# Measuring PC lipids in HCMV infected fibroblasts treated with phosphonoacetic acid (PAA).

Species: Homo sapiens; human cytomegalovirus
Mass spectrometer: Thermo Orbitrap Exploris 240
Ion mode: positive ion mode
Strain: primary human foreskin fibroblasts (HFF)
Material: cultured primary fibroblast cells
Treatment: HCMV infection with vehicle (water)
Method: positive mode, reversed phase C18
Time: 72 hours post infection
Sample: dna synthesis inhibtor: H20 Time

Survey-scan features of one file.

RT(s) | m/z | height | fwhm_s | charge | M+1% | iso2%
703 | 1216.0939 | 3.5e5 | 4 | - | - | -
703 | 656.6343 | 2.4e5 | 4 | - | - | -
703 | 698.6808 | 1.8e5 | 4 | 1 | 33 | -
703 | 790.5588 | 1.3e5 | 19 | - | - | -
703 | 640.6628 | 7.6e4 | 8 | - | - | -
704 | 741.6293 | 6.1e5 | 5 | 1 | 51 | -
704 | 804.5464 | 5.7e5 | 173 | - | - | -
704 | 735.5474 | 5.0e5 | 5 | - | - | -
704 | 1110.8540 | 1.4e5 | 5 | - | - | -
704 | 1104.8963 | 1.3e5 | 5 | - | - | -
704 | 230.2115 | 1.1e5 | 34 | - | - | -
704 | 901.7259 | 8.5e4 | 8 | - | - | -
704 | 668.6932 | 7.3e4 | 9 | - | - | -
705 | 902.8169 | 1.8e5 | 20 | - | - | -
705 | 720.6656 | 1.4e5 | 6 | - | - | -
705 | 311.2345 | 1.1e5 | 18 | - | - | -
705 | 590.4779 | 1.0e5 | 13 | - | - | -
705 | 533.4393 | 9.2e4 | 10 | - | - | -
705 | 300.0722 | 7.2e4 | 15 | - | - | -
706 | 699.2555 | 9.1e4 | 20 | - | - | -
707 | 827.7095 | 6.3e5 | 7 | 1 | 53 | -
707 | 860.7702 | 2.7e5 | 10 | 1 | 51 | -
707 | 843.6840 | 2.7e5 | 6 | 1 | 63 | -
707 | 596.6085 | 1.1e5 | 36 | - | - | -
707 | 726.5021 | 1.1e5 | 18 | - | - | -
708 | 1572.4288 | 2.4e5 | 3 | 1 | 103 | -
708 | 981.8675 | 1.7e5 | 18 | - | - | -
708 | 1217.9857 | 1.2e5 | 5 | 1 | 65 | -
708 | 530.4203 | 1.1e5 | 19 | - | - | -
708 | 244.2271 | 9.4e4 | 10 | - | - | -
708 | 550.4100 | 8.6e4 | 13 | - | - | -
708 | 624.8467 | 8.6e4 | 21 | - | - | -
709 | 724.6963 | 8.3e5 | 7 | 1 | 59 | 19
709 | 1263.1715 | 6.4e5 | 4 | 1 | 81 | 34
709 | 1269.1303 | 5.9e5 | 4 | - | - | -
709 | 696.6652 | 5.7e5 | 6 | 1 | 72 | 22
709 | 710.6806 | 5.7e5 | 6 | 1 | 60 | -
709 | 1574.4267 | 4.8e5 | 4 | 1 | 57 | 35
709 | 896.7693 | 4.5e5 | 6 | 1 | 59 | -
709 | 1268.1268 | 4.1e5 | 4 | - | - | -
709 | 661.5317 | 3.4e5 | 6 | 1 | 66 | -
709 | 1035.8348 | 2.5e5 | 6 | 1 | 92 | -
709 | 820.5208 | 2.4e5 | 13 | - | - | -
709 | 957.8670 | 1.7e5 | 20 | - | - | -
709 | 939.8206 | 1.3e5 | 15 | - | - | -
709 | 371.1013 | 1.2e5 | 35 | - | - | -
709 | 443.2193 | 1.1e5 | 18 | - | - | -
709 | 206.1903 | 9.5e4 | 9 | - | - | -
709 | 306.2903 | 7.0e4 | 11 | - | - | -
709 | 862.6475 | 6.5e4 | 10 | - | - | -
710 | 711.5478 | 1.9e5 | 4 | - | - | -
710 | 928.8326 | 1.8e5 | 13 | - | - | -
710 | 966.8461 | 1.3e5 | 11 | - | - | -
710 | 201.2042 | 1.2e5 | 32 | - | - | -
710 | 324.2467 | 9.1e4 | 20 | - | - | -
710 | 497.3809 | 8.2e4 | 9 | - | - | -
711 | 746.6808 | 7.4e5 | 6 | 1 | 54 | -
711 | 695.5735 | 7.3e5 | 5 | 1 | 39 | -
711 | 760.6953 | 5.2e5 | 8 | 1 | 68 | -
711 | 490.3890 | 1.8e5 | 65 | - | - | -
711 | 560.4306 | 1.2e5 | 44 | - | - | -
711 | 624.2359 | 1.2e5 | 54 | - | - | -
711 | 1085.8507 | 1.0e5 | 4 | - | - | -
711 | 910.7849 | 8.5e4 | 6 | - | - | -
711 | 682.4869 | 8.0e4 | 4 | - | - | -
711 | 869.6993 | 3.0e5 | 8 | - | - | -
711 | 279.0932 | 2.7e5 | 11 | - | - | -
711 | 943.8507 | 1.9e5 | 6 | - | - | -
711 | 482.4048 | 1.3e5 | 35 | - | - | -
711 | 877.7253 | 1.2e5 | 17 | - | - | -
711 | 582.8620 | 7.6e4 | 10 | - | - | -
712 | 872.7699 | 6.7e5 | 10 | 1 | 62 | -
712 | 1006.8786 | 3.5e5 | 5 | 1 | 61 | -
712 | 964.8321 | 2.8e5 | 6 | 1 | 60 | -
712 | 914.8168 | 2.3e5 | 18 | 1 | 91 | -
712 | 274.2740 | 1.6e5 | 15 | - | - | -
712 | 559.4934 | 9.6e4 | 43 | - | - | -
712 | 640.6622 | 7.3e4 | 14 | - | - | -
713 | 992.8626 | 1.9e5 | 9 | 1 | 71 | -
713 | 978.8484 | 1.9e5 | 6 | 1 | 93 | -
713 | 352.8975 | 1.6e5 | 57 | - | - | -
713 | 1244.0035 | 1.3e5 | 6 | - | - | -
713 | 654.3133 | 1.2e5 | 41 | - | - | -
713 | 929.8362 | 1.2e5 | 11 | - | - | -
714 | 810.7541 | 2.6e5 | 9 | - | - | -
714 | 362.9262 | 1.7e5 | 42 | - | - | -
714 | 895.8489 | 1.2e5 | 9 | - | - | -
714 | 564.4256 | 1.1e5 | 49 | - | - | -
714 | 238.1672 | 7.1e4 | 8 | - | - | -
715 | 772.6966 | 7.2e5 | 5 | 1 | 58 | -
715 | 734.6805 | 6.9e5 | 6 | 1 | 65 | -
715 | 776.7275 | 6.4e5 | 6 | 1 | 49 | -
715 | 697.5890 | 4.9e5 | 7 | 1 | 58 | -
715 | 721.5890 | 4.9e5 | 6 | 1 | 62 | -
715 | 748.6966 | 4.6e5 | 6 | 1 | 60 | -
715 | 786.7121 | 4.3e5 | 6 | 1 | 71 | -
715 | 762.7118 | 3.8e5 | 8 | 1 | 48 | -
715 | 870.7029 | 1.9e5 | 7 | - | - | -
715 | 744.6476 | 1.4e5 | 4 | - | - | -
715 | 355.0699 | 1.2e5 | 18 | - | - | -
715 | 590.4780 | 9.0e4 | 18 | - | - | -
715 | 560.8716 | 6.3e4 | 13 | - | - | -
715 | 575.1744 | 6.2e4 | 10 | - | - | -
716 | 955.8511 | 2.3e5 | 7 | - | - | -
716 | 678.6183 | 2.2e5 | 6 | - | - | -
716 | 277.1797 | 1.3e5 | 26 | - | - | -
716 | 592.4570 | 1.1e5 | 28 | - | - | -
716 | 626.2821 | 7.5e4 | 17 | - | - | -
716 | 685.4358 | 6.5e4 | 14 | - | - | -
717 | 982.8789 | 5.5e5 | 6 | 1 | 77 | -
717 | 948.8013 | 4.7e5 | 8 | 1 | 59 | -
717 | 687.5475 | 3.7e5 | 6 | 1 | 47 | -
717 | 1061.8504 | 2.0e5 | 8 | 1 | 78 | -
717 | 1316.2068 | 1.5e5 | 5 | - | - | -
717 | 226.1995 | 1.1e5 | 14 | - | - | -
717 | 221.1171 | 9.6e4 | 14 | - | - | -
718 | 940.8322 | 4.4e5 | 7 | 1 | 82 | -
718 | 968.8624 | 3.2e5 | 10 | 1 | 66 | -
718 | 954.8478 | 2.3e5 | 7 | - | - | -
718 | 903.7414 | 2.0e5 | 10 | 1 | 85 | -
718 | 1032.8946 | 1.9e5 | 7 | - | - | -
718 | 1018.8807 | 1.3e5 | 5 | - | - | -
718 | 367.3360 | 1.2e5 | 7 | - | - | -
718 | 726.5023 | 1.0e5 | 12 | - | - | -
718 | 718.8371 | 8.4e4 | 9 | - | - | -
719 | 930.8480 | 7.7e5 | 9 | 1 | 78 | -
719 | 920.8595 | 4.1e5 | 13 | 1 | 62 | -
719 | 878.8174 | 3.5e5 | 6 | 1 | 88 | -
719 | 895.7154 | 2.5e5 | 7 | 1 | 60 | -
719 | 990.8490 | 1.7e5 | 6 | - | - | -
719 | 841.7257 | 1.7e5 | 7 | - | - | -
719 | 919.7152 | 1.1e5 | 6 | - | - | -
719 | 649.5920 | 1.0e5 | 8 | - | - | -
719 | 515.8911 | 1.0e5 | 60 | - | - | -
719 | 1004.8648 | 9.8e4 | 8 | - | - | -
720 | 879.7411 | 5.2e5 | 8 | 1 | 65 | 23
720 | 930.7598 | 1.3e5 | 7 | - | - | -
722 | 1008.8946 | 5.3e5 | 8 | 1 | 74 | 22
722 | 966.8478 | 5.1e5 | 7 | 1 | 61 | -
722 | 994.8794 | 3.3e5 | 7 | 1 | 63 | -
722 | 980.8631 | 3.3e5 | 6 | 1 | 51 | -
722 | 886.7860 | 1.5e5 | 13 | - | - | -
722 | 311.2344 | 1.0e5 | 17 | - | - | -
722 | 872.6505 | 1.0e5 | 9 | - | - | -
722 | 206.1902 | 9.8e4 | 6 | - | - | -
722 | 517.4463 | 8.0e4 | 10 | - | - | -
723 | 772.6966 | 6.0e5 | 5 | 1 | 68 | -
723 | 786.7116 | 4.6e5 | 5 | 1 | 54 | -
723 | 721.5893 | 4.5e5 | 5 | 1 | 56 | -
723 | 654.6181 | 4.3e5 | 5 | 1 | 48 | -
723 | 659.5738 | 3.6e5 | 6 | 1 | 55 | -
723 | 696.6654 | 3.4e5 | 5 | 1 | 50 | -
723 | 738.7119 | 2.3e5 | 7 | 1 | 56 | -
723 | 1650.4468 | 2.3e5 | 4 | 1 | 67 | -
723 | 1647.4481 | 2.0e5 | 4 | 1 | 125 | -
723 | 929.7568 | 1.9e5 | 8 | - | - | -
723 | 324.2467 | 1.1e5 | 10 | - | - | -
723 | 582.8623 | 8.5e4 | 11 | - | - | -
723 | 318.2440 | 8.3e4 | 7 | - | - | -
723 | 210.1852 | 8.0e4 | 18 | - | - | -
724 | 946.8785 | 5.1e5 | 9 | - | - | -
724 | 248.0254 | 1.2e5 | 45 | - | - | -
724 | 312.3261 | 9.1e4 | 60 | - | - | -
724 | 1006.8796 | 8.7e4 | 10 | - | - | -
724 | 211.1936 | 6.8e4 | 11 | - | - | -
725 | 747.6051 | 2.1e5 | 5 | - | - | -
725 | 867.7405 | 1.6e5 | 5 | 1 | 59 | -
725 | 812.7280 | 1.6e5 | 4 | 1 | 74 | -
725 | 1007.8831 | 1.0e5 | 8 | - | - | -
726 | 942.8478 | 4.6e5 | 19 | 1 | 74 | -
726 | 784.6964 | 4.0e5 | 5 | 1 | 54 | -
726 | 956.8633 | 3.6e5 | 12 | - | - | -
726 | 826.7434 | 3.6e5 | 5 | 1 | 54 | -
726 | 798.7122 | 1.6e5 | 5 | 1 | 79 | -
726 | 518.3837 | 1.3e5 | 37 | - | - | -
726 | 906.2590 | 1.1e5 | 12 | - | - | -
727 | 984.8949 | 5.8e5 | 21 | - | - | -
727 | 845.6997 | 2.0e5 | 4 | - | - | -
727 | 975.8181 | 8.7e4 | 10 | - | - | -
727 | 705.4207 | 8.7e4 | 7 | - | - | -
727 | 384.3473 | 6.2e4 | 11 | - | - | -
728 | 829.7253 | 4.5e5 | 6 | 1 | 52 | -
729 | 559.4934 | 9.2e4 | 5 | - | - | -
730 | 973.8982 | 1.9e5 | 8 | - | - | -
730 | 912.8015 | 1.2e5 | 13 | - | - | -
731 | 748.6967 | 7.7e5 | 10 | - | - | -
731 | 749.6998 | 6.2e5 | 6 | - | - | -
731 | 834.2390 | 1.9e5 | 25 | - | - | -
731 | 713.5631 | 1.8e5 | 7 | - | - | -
731 | 974.8153 | 1.5e5 | 13 | - | - | -
731 | 753.5677 | 1.1e5 | 13 | - | - | -
732 | 680.6339 | 5.0e5 | 5 | 1 | 60 | -
732 | 888.8009 | 5.0e5 | 11 | 1 | 68 | -
732 | 1323.1784 | 4.4e5 | 4 | - | - | -
732 | 722.6808 | 2.4e5 | 5 | 1 | 49 | -
732 | 653.6745 | 1.7e5 | 30 | - | - | -
732 | 431.2378 | 1.5e5 | 8 | - | - | -
732 | 506.4199 | 1.4e5 | 37 | - | - | -
732 | 624.2360 | 9.6e4 | 16 | - | - | -
733 | 871.7150 | 6.7e5 | 7 | 1 | 71 | -
